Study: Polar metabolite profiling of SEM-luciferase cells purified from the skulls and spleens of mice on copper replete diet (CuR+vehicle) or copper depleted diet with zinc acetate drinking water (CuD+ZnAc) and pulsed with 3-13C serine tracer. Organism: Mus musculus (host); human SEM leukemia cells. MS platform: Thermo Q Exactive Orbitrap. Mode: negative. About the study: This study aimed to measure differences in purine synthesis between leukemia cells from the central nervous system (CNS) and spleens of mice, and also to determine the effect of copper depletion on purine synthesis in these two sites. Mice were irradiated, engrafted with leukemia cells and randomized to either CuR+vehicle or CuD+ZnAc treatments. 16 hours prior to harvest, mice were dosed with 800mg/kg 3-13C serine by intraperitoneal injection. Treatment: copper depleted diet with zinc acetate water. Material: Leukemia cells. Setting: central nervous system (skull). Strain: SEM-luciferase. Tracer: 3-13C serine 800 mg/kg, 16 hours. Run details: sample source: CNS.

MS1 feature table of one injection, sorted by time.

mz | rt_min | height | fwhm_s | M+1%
468.954 | 2.55 | 1.2e6 | 25 | -
186.114 | 2.55 | 8.8e5 | 17 | -
190.055 | 2.55 | 7.7e5 | 15 | -
179.003 | 2.55 | 7.1e5 | 29 | -
148.988 | 2.55 | 5.1e5 | 15 | -
115.040 | 2.55 | 4.6e5 | 15 | -
221.155 | 2.55 | 4.4e5 | 12 | -
293.140 | 2.55 | 4.0e5 | 8 | -
283.192 | 2.55 | 3.3e5 | 16 | -
289.030 | 2.55 | 2.9e5 | 6 | -
139.008 | 2.55 | 2.9e5 | 7 | -
178.999 | 2.56 | 1.3e6 | 29 | -
91.022 | 2.56 | 1.3e6 | 13 | -
122.003 | 2.56 | 6.0e5 | 28 | -
262.975 | 2.56 | 4.4e5 | 29 | -
221.003 | 2.56 | 2.5e5 | 12 | -
384.964 | 2.58 | 5.9e5 | 12 | -
319.970 | 2.58 | 4.6e5 | 10 | -
284.957 | 2.58 | 4.1e5 | 21 | -
178.986 | 2.60 | 1.6e6 | 26 | -
135.030 | 2.60 | 1.5e6 | 63 | -
533.993 | 2.60 | 6.6e5 | 18 | -
149.001 | 2.60 | 6.2e5 | 17 | -
161.009 | 2.60 | 2.5e5 | 7 | -
195.004 | 2.62 | 2.9e6 | 41 | -
111.009 | 2.62 | 1.5e6 | 26 | -
179.992 | 2.62 | 1.4e6 | 35 | -
179.057 | 2.62 | 6.7e5 | 31 | -
179.005 | 2.62 | 4.4e5 | 12 | -
224.978 | 2.64 | 2.9e6 | 39 | -
399.944 | 2.64 | 6.8e5 | 16 | -
222.994 | 2.64 | 4.9e5 | 8 | -
183.012 | 2.64 | 4.7e5 | 117 | -
114.056 | 2.64 | 2.5e5 | 8 | -
442.933 | 2.66 | 1.3e6 | 23 | -
135.003 | 2.66 | 8.5e5 | 37 | -
151.998 | 2.66 | 6.3e5 | 37 | -
179.976 | 2.66 | 6.0e5 | 28 | -
163.985 | 2.66 | 3.7e5 | 27 | -
138.990 | 2.66 | 3.0e5 | 8 | -
174.998 | 2.66 | 2.9e5 | 28 | -
83.014 | 2.68 | 3.1e6 | 9 | -
179.989 | 2.68 | 1.2e6 | 41 | -
392.987 | 2.68 | 1.2e6 | 17 | -
462.902 | 2.68 | 7.5e5 | 15 | -
122.995 | 2.68 | 7.2e5 | 13 | -
425.005 | 2.68 | 6.7e5 | 9 | -
492.878 | 2.68 | 6.4e5 | 12 | -
301.996 | 2.68 | 5.4e5 | 12 | -
101.036 | 2.68 | 4.5e5 | 48 | -
144.030 | 2.68 | 3.0e5 | 7 | -
120.009 | 2.70 | 1.9e6 | 39 | -
200.003 | 2.70 | 9.0e5 | 10 | -
133.995 | 2.70 | 5.7e5 | 21 | -
194.007 | 2.70 | 4.8e5 | 8 | -
178.984 | 2.72 | 1.7e6 | 35 | -
480.892 | 2.72 | 6.4e5 | 10 | -
170.010 | 2.72 | 6.2e5 | 10 | -
490.882 | 2.74 | 2.7e6 | 17 | -
109.041 | 2.74 | 2.0e6 | 5 | -
123.015 | 2.74 | 1.1e6 | 15 | -
120.057 | 2.74 | 1.1e6 | 7 | -
173.018 | 2.74 | 5.9e5 | 18 | -
244.946 | 2.74 | 5.8e5 | 17 | -
84.009 | 2.74 | 5.7e5 | 13 | -
153.975 | 2.74 | 5.6e5 | 10 | -
350.986 | 2.74 | 4.9e5 | 17 | -
166.015 | 2.74 | 3.8e5 | 56 | -
86.025 | 2.74 | 3.6e5 | 102 | -
177.997 | 2.76 | 6.6e5 | 18 | -
123.057 | 2.76 | 4.3e5 | 13 | -
109.983 | 2.81 | 1.9e6 | 6 | -
216.933 | 2.81 | 1.9e6 | 16 | -
184.979 | 2.81 | 1.3e6 | 13 | -
153.988 | 2.81 | 1.1e6 | 11 | -
137.982 | 2.81 | 6.7e5 | 8 | -
162.993 | 2.81 | 6.4e5 | 39 | -
136.971 | 2.81 | 5.7e5 | 5 | -
262.919 | 2.81 | 5.7e5 | 13 | -
105.022 | 2.83 | 2.1e6 | 16 | -
83.991 | 2.83 | 1.2e6 | 15 | -
148.024 | 2.83 | 9.9e5 | 39 | -
169.008 | 2.83 | 7.0e5 | 8 | -
168.980 | 2.83 | 6.5e5 | 6 | -
488.912 | 2.83 | 5.4e5 | 9 | -
87.045 | 2.83 | 5.3e5 | 10 | -
287.998 | 2.85 | 2.6e6 | 17 | -
185.961 | 2.85 | 2.6e6 | 20 | -
430.929 | 2.85 | 2.3e6 | 17 | -
187.949 | 2.85 | 1.8e6 | 10 | -
414.921 | 2.85 | 1.7e6 | 18 | -
100.953 | 2.85 | 1.0e6 | 8 | -
183.067 | 2.85 | 9.0e5 | 10 | -
202.952 | 2.85 | 5.7e5 | 7 | -
448.920 | 2.87 | 2.9e6 | 18 | -
302.967 | 2.87 | 2.6e6 | 21 | -
412.957 | 2.87 | 2.3e6 | 11 | -
168.966 | 2.87 | 2.1e6 | 26 | -
125.978 | 2.87 | 1.3e6 | 3 | -
108.009 | 2.87 | 9.2e5 | 9 | -
308.960 | 2.87 | 7.7e5 | 10 | -
854.888 | 2.89 | 3.2e6 | 14 | 46
79.019 | 2.89 | 2.2e6 | 13 | -
109.987 | 2.89 | 1.7e6 | 8 | -
80.980 | 2.89 | 1.7e6 | 22 | -
96.999 | 2.89 | 1.4e6 | 29 | -
84.992 | 2.89 | 1.2e6 | 8 | -
97.983 | 2.89 | 1.1e6 | 14 | -
127.976 | 2.89 | 1.0e6 | 11 | -
116.964 | 2.91 | 1.8e6 | 21 | -
335.948 | 2.91 | 1.7e6 | 5 | -
276.981 | 2.91 | 1.4e6 | 9 | -
157.963 | 2.91 | 1.2e6 | 10 | -
490.882 | 2.93 | 3.2e6 | 13 | -
190.970 | 2.93 | 2.0e6 | 16 | -
183.971 | 2.93 | 1.7e6 | 6 | -
456.940 | 2.93 | 1.3e6 | 7 | -
81.988 | 2.95 | 1.3e6 | 6 | -
156.966 | 2.97 | 3.0e6 | 18 | -
110.993 | 2.97 | 2.2e6 | 49 | -
155.963 | 2.97 | 2.1e6 | 18 | -
124.012 | 2.97 | 1.9e6 | 16 | -
394.756 | 2.97 | 1.5e6 | 8 | -
257.952 | 2.99 | 2.2e6 | 11 | -
321.966 | 2.99 | 2.0e6 | 11 | -
154.994 | 2.99 | 1.5e6 | 9 | -
105.022 | 3.01 | 2.4e6 | 32 | -
139.964 | 3.01 | 2.2e6 | 21 | -
320.973 | 3.01 | 1.9e6 | 15 | -
844.897 | 3.02 | 2.3e6 | 15 | -
94.996 | 3.04 | 3.2e6 | 59 | -
111.991 | 3.04 | 2.8e6 | 22 | -
138.992 | 3.06 | 3.1e6 | 10 | -
189.979 | 3.08 | 2.7e6 | 11 | -
139.023 | 3.08 | 2.4e6 | 10 | -
70.996 | 3.08 | 1.7e6 | 8 | -
197.982 | 3.12 | 2.8e6 | 13 | -
396.988 | 3.12 | 1.4e6 | 10 | -
220.974 | 3.16 | 2.2e6 | 15 | -
153.989 | 3.22 | 2.3e6 | 28 | -
233.987 | 3.22 | 2.3e6 | 15 | -
141.985 | 3.22 | 2.2e6 | 29 | -
218.975 | 3.22 | 2.2e6 | 14 | -
84.975 | 3.23 | 3.1e6 | 88 | -
263.972 | 3.23 | 2.5e6 | 24 | -
230.995 | 3.27 | 2.8e6 | 23 | -
170.010 | 3.27 | 2.7e6 | 13 | -
156.001 | 3.27 | 2.6e6 | 14 | -
262.989 | 3.27 | 2.2e6 | 7 | -
139.981 | 3.31 | 2.7e6 | 38 | -
247.978 | 3.33 | 3.1e6 | 38 | -
226.006 | 3.35 | 2.0e6 | 9 | -
170.980 | 3.39 | 2.5e6 | 18 | -
395.943 | 3.39 | 2.4e6 | 10 | -
395.173 | 3.43 | 2.8e6 | 9 | -
169.987 | 3.46 | 2.4e6 | 9 | -
95.014 | 3.46 | 2.3e6 | 7 | -
261.990 | 3.50 | 3.0e6 | 11 | -
220.974 | 3.50 | 3.0e6 | 15 | -
205.982 | 3.50 | 2.7e6 | 22 | -
156.996 | 3.54 | 2.2e6 | 10 | -
111.986 | 3.54 | 2.1e6 | 9 | -
170.992 | 3.58 | 2.7e6 | 29 | -
230.995 | 3.58 | 2.5e6 | 11 | -
201.997 | 3.60 | 2.7e6 | 53 | -
156.001 | 3.62 | 3.2e6 | 7 | -
139.023 | 3.62 | 3.2e6 | 40 | -
91.717 | 3.62 | 3.1e6 | 62 | -
141.985 | 3.64 | 2.4e6 | 23 | -
198.986 | 3.71 | 3.0e6 | 10 | -
199.991 | 3.71 | 2.1e6 | 7 | -
147.015 | 3.71 | 2.0e6 | 13 | -
173.026 | 3.77 | 2.6e6 | 11 | -
175.025 | 3.77 | 2.0e6 | 9 | -
139.981 | 3.81 | 2.9e6 | 10 | -
88.218 | 3.83 | 1.7e6 | 8 | -
241.975 | 3.87 | 2.8e6 | 15 | -
247.978 | 3.89 | 2.2e6 | 11 | -
220.974 | 3.94 | 3.0e6 | 16 | -
214.995 | 3.94 | 2.7e6 | 13 | -
123.009 | 4.00 | 1.9e6 | 9 | -
230.995 | 4.02 | 2.9e6 | 17 | -
428.933 | 4.06 | 2.3e6 | 7 | -
152.985 | 4.06 | 2.3e6 | 8 | -
153.989 | 4.08 | 2.9e6 | 68 | -
129.019 | 4.10 | 2.8e6 | 16 | -
98.991 | 4.12 | 3.0e6 | 16 | -
228.008 | 4.12 | 2.9e6 | 28 | -
139.023 | 4.14 | 3.2e6 | 35 | -
214.995 | 4.14 | 2.7e6 | 13 | -
205.982 | 4.14 | 2.5e6 | 18 | -
94.996 | 4.15 | 2.8e6 | 21 | -
200.014 | 4.17 | 3.0e6 | 79 | -
217.982 | 4.17 | 2.8e6 | 26 | -
176.984 | 4.19 | 3.1e6 | 9 | -
219.983 | 4.21 | 2.5e6 | 7 | -
194.011 | 4.23 | 2.3e6 | 21 | -
177.002 | 4.25 | 2.1e6 | 12 | -
88.108 | 4.29 | 2.6e6 | 41 | -
126.968 | 4.29 | 2.3e6 | 8 | -
232.986 | 4.31 | 3.1e6 | 23 | -
78.906 | 4.37 | 2.6e6 | 46 | -
98.991 | 4.42 | 3.0e6 | 14 | -
201.997 | 4.44 | 1.8e6 | 18 | -
220.974 | 4.46 | 3.0e6 | 14 | -
214.995 | 4.46 | 2.7e6 | 13 | -
813.927 | 4.46 | 2.3e6 | 12 | -
84.976 | 4.48 | 2.4e6 | 23 | -
94.996 | 4.50 | 3.1e6 | 18 | -
168.046 | 4.50 | 3.1e6 | 20 | -
178.987 | 4.50 | 2.9e6 | 9 | -
247.978 | 4.52 | 3.1e6 | 10 | -
174.015 | 4.52 | 3.0e6 | 16 | -
205.982 | 4.52 | 1.9e6 | 7 | -
198.015 | 4.56 | 2.3e6 | 9 | -
109.983 | 4.58 | 2.6e6 | 14 | -
173.007 | 4.58 | 2.3e6 | 16 | -
219.983 | 4.60 | 2.1e6 | 7 | -
379.008 | 4.61 | 3.2e6 | 7 | -
141.985 | 4.61 | 1.8e6 | 7 | -
241.974 | 4.61 | 1.6e6 | 14 | -
142.963 | 4.61 | 1.6e6 | 24 | -
94.981 | 4.63 | 2.9e6 | 22 | -
228.951 | 4.63 | 2.8e6 | 15 | -
192.979 | 4.63 | 1.8e6 | 13 | -
422.997 | 4.65 | 2.4e6 | 14 | -
428.934 | 4.67 | 3.2e6 | 16 | -
233.987 | 4.67 | 1.4e6 | 7 | -
335.017 | 4.69 | 2.3e6 | 22 | -
179.996 | 4.69 | 1.8e6 | 21 | -
707.145 | 4.69 | 1.8e6 | 28 | -
490.545 | 4.71 | 1.4e6 | 11 | -
178.988 | 4.71 | 1.1e6 | 14 | -
338.958 | 4.73 | 1.7e6 | 13 | -
85.030 | 4.73 | 9.1e5 | 23 | -
722.163 | 4.75 | 1.2e6 | 18 | -
242.176 | 4.75 | 1.2e6 | 35 | -
214.010 | 4.75 | 1.1e6 | 21 | -
138.002 | 4.77 | 2.8e6 | 29 | -
257.873 | 4.77 | 2.4e6 | 8 | -
395.184 | 4.77 | 1.8e6 | 11 | -
262.989 | 4.77 | 1.6e6 | 11 | -
105.022 | 4.77 | 1.2e6 | 14 | -
199.991 | 4.77 | 1.1e6 | 26 | -
85.004 | 4.77 | 9.9e5 | 16 | -
828.898 | 4.77 | 9.3e5 | 54 | -
123.009 | 4.79 | 1.9e6 | 15 | -
213.982 | 4.79 | 1.9e6 | 7 | -
138.981 | 4.79 | 1.7e6 | 11 | -
99.009 | 4.79 | 1.4e6 | 10 | -
380.987 | 4.79 | 1.2e6 | 10 | -
274.000 | 4.79 | 1.1e6 | 16 | -
261.062 | 4.81 | 1.2e6 | 15 | -
212.076 | 4.81 | 7.7e5 | 10 | -
721.161 | 4.83 | 2.4e6 | 46 | -
822.914 | 4.83 | 2.1e6 | 14 | -
326.188 | 4.83 | 1.5e6 | 18 | -
593.983 | 4.83 | 1.0e6 | 32 | -
98.992 | 4.83 | 8.4e5 | 28 | -
294.994 | 4.84 | 1.1e6 | 12 | -
321.002 | 4.84 | 1.1e6 | 33 | -
138.968 | 4.84 | 6.8e5 | 6 | -
618.957 | 4.86 | 1.5e6 | 25 | -
232.986 | 4.86 | 1.0e6 | 9 | -
147.020 | 4.86 | 7.1e5 | 29 | -
273.006 | 4.88 | 1.6e6 | 33 | -
257.952 | 4.88 | 9.2e5 | 7 | -
432.922 | 4.92 | 7.0e5 | 17 | -
161.990 | 4.92 | 6.3e5 | 12 | -
382.966 | 4.94 | 8.1e5 | 10 | -
205.982 | 4.94 | 7.9e5 | 9 | -
150.002 | 4.96 | 1.4e6 | 22 | -
180.988 | 4.96 | 9.1e5 | 18 | -
791.017 | 4.98 | 1.9e6 | 49 | -
735.176 | 4.98 | 1.2e6 | 33 | -
814.922 | 5.00 | 3.0e6 | 48 | -
203.083 | 5.00 | 2.9e6 | 17 | -
99.009 | 5.00 | 2.0e6 | 10 | -
394.759 | 5.00 | 1.4e6 | 18 | -
625.952 | 5.00 | 1.3e6 | 29 | -
106.041 | 5.00 | 9.2e5 | 9 | -
219.982 | 5.00 | 7.1e5 | 13 | -
148.044 | 5.02 | 2.5e6 | 18 | -
154.058 | 5.02 | 2.3e6 | 20 | -
283.987 | 5.02 | 1.1e6 | 10 | -
321.986 | 5.02 | 1.1e6 | 16 | -
176.984 | 5.02 | 1.0e6 | 14 | -
212.018 | 5.02 | 8.8e5 | 23 | -
122.025 | 5.02 | 7.5e5 | 16 | -
109.041 | 5.02 | 6.9e5 | 9 | -
708.148 | 5.04 | 9.8e5 | 32 | -
394.924 | 5.06 | 1.9e6 | 22 | -
244.008 | 5.06 | 1.1e6 | 22 | -
198.986 | 5.06 | 8.6e5 | 27 | -
230.995 | 5.06 | 8.2e5 | 9 | -
152.985 | 5.06 | 8.0e5 | 45 | -
167.989 | 5.09 | 6.0e5 | 14 | -
99.009 | 5.11 | 1.3e6 | 5 | -
294.994 | 5.11 | 8.2e5 | 18 | -
142.963 | 5.11 | 8.2e5 | 12 | -
418.943 | 5.11 | 7.8e5 | 38 | -
185.987 | 5.11 | 6.3e5 | 7 | -
168.046 | 5.11 | 5.9e5 | 15 | -
91.717 | 5.13 | 8.3e5 | 21 | -
247.978 | 5.13 | 5.9e5 | 13 | -
153.993 | 5.15 | 1.8e6 | 8 | -
147.015 | 5.15 | 6.3e5 | 7 | -
333.020 | 5.17 | 6.8e5 | 10 | -
119.035 | 5.17 | 5.0e5 | 9 | -
235.978 | 5.19 | 1.0e6 | 16 | -
94.996 | 5.19 | 5.3e5 | 9 | -
261.975 | 5.21 | 1.4e6 | 20 | -
790.976 | 5.21 | 1.1e6 | 25 | -
205.160 | 5.21 | 7.6e5 | 14 | -
396.935 | 5.21 | 7.1e5 | 14 | -
84.332 | 5.21 | 4.3e5 | 51 | -
153.993 | 5.23 | 1.4e6 | 22 | -
188.984 | 5.23 | 1.0e6 | 7 | -
106.041 | 5.23 | 9.8e5 | 10 | -
184.023 | 5.23 | 9.5e5 | 7 | -
217.021 | 5.23 | 8.6e5 | 36 | -
257.867 | 5.23 | 8.4e5 | 8 | -
432.922 | 5.23 | 7.7e5 | 30 | -
138.968 | 5.23 | 5.9e5 | 16 | -
340.205 | 5.23 | 5.7e5 | 8 | -
722.164 | 5.25 | 9.3e5 | 35 | -
262.989 | 5.25 | 9.0e5 | 37 | -
319.004 | 5.25 | 8.6e5 | 15 | -
154.996 | 5.25 | 7.8e5 | 14 | -
159.030 | 5.27 | 2.0e6 | 18 | -
395.996 | 5.27 | 1.5e6 | 45 | -
307.004 | 5.27 | 1.3e6 | 27 | -
316.040 | 5.27 | 8.5e5 | 34 | -
205.974 | 5.29 | 6.9e5 | 10 | -
377.055 | 5.31 | 2.4e6 | 14 | -
289.038 | 5.31 | 1.8e6 | 7 | -
310.978 | 5.31 | 4.8e5 | 7 | -
136.994 | 5.32 | 7.0e5 | 32 | -
196.041 | 5.32 | 5.5e5 | 8 | -
109.041 | 5.32 | 3.4e5 | 8 | -
222.982 | 5.36 | 2.2e6 | 23 | -
394.756 | 5.36 | 1.5e6 | 25 | -
263.041 | 5.36 | 7.7e5 | 24 | -
276.017 | 5.38 | 2.5e6 | 81 | -
85.004 | 5.40 | 7.4e5 | 32 | -
593.983 | 5.40 | 5.9e5 | 10 | -
129.031 | 5.40 | 4.8e5 | 14 | -
363.998 | 5.42 | 3.1e6 | 69 | -
191.040 | 5.42 | 8.8e5 | 19 | -
281.052 | 5.42 | 5.6e5 | 8 | -
216.015 | 5.44 | 1.7e6 | 22 | -
192.023 | 5.44 | 1.2e6 | 22 | -
595.993 | 5.44 | 1.1e6 | 28 | -
348.030 | 5.44 | 7.0e5 | 17 | -
258.095 | 5.44 | 5.8e5 | 14 | -
139.023 | 5.44 | 5.5e5 | 21 | -
503.196 | 5.44 | 5.2e5 | 10 | -
383.048 | 5.46 | 2.1e6 | 23 | -
365.037 | 5.46 | 1.2e6 | 17 | -
73.030 | 5.46 | 8.3e5 | 7 | -
605.005 | 5.46 | 8.1e5 | 8 | -
156.002 | 5.46 | 7.2e5 | 36 | -
131.024 | 5.46 | 5.3e5 | 19 | -
197.982 | 5.46 | 4.2e5 | 13 | -
208.986 | 5.48 | 1.4e6 | 21 | -
537.010 | 5.48 | 1.3e6 | 23 | -
152.036 | 5.50 | 6.7e5 | 5 | -
199.023 | 5.50 | 3.9e5 | 9 | -
226.997 | 5.52 | 2.6e6 | 23 | -
83.014 | 5.52 | 2.3e6 | 25 | -
394.924 | 5.52 | 1.2e6 | 17 | -
608.975 | 5.52 | 1.2e6 | 27 | -
306.968 | 5.52 | 1.1e6 | 9 | -
124.988 | 5.52 | 9.6e5 | 36 | -
228.994 | 5.52 | 7.7e5 | 8 | -
88.107 | 5.52 | 5.7e5 | 16 | -
389.006 | 5.52 | 5.6e5 | 23 | -
390.049 | 5.52 | 5.4e5 | 13 | -
256.974 | 5.52 | 5.3e5 | 21 | -
243.991 | 5.52 | 4.0e5 | 16 | -
115.004 | 5.54 | 1.5e6 | 24 | -
236.969 | 5.54 | 4.8e5 | 10 | -
118.015 | 5.54 | 4.2e5 | 21 | -
71.014 | 5.56 | 2.0e6 | 21 | -
148.994 | 5.56 | 1.8e6 | 21 | -
395.173 | 5.56 | 1.3e6 | 19 | -
396.998 | 5.56 | 1.1e6 | 37 | -
517.213 | 5.56 | 8.0e5 | 22 | -
258.092 | 5.56 | 5.9e5 | 20 | -
210.983 | 5.56 | 5.6e5 | 14 | -
555.022 | 5.58 | 2.3e6 | 28 | 32
408.048 | 5.58 | 1.9e6 | 21 | -
364.053 | 5.58 | 1.8e6 | 13 | -
395.008 | 5.58 | 1.7e6 | 31 | -
425.005 | 5.58 | 1.4e6 | 23 | -
142.015 | 5.58 | 1.2e6 | 29 | -
373.023 | 5.58 | 1.2e6 | 13 | -
113.992 | 5.58 | 9.1e5 | 14 | -
410.048 | 5.58 | 8.7e5 | 19 | -
406.994 | 5.58 | 5.9e5 | 37 | -
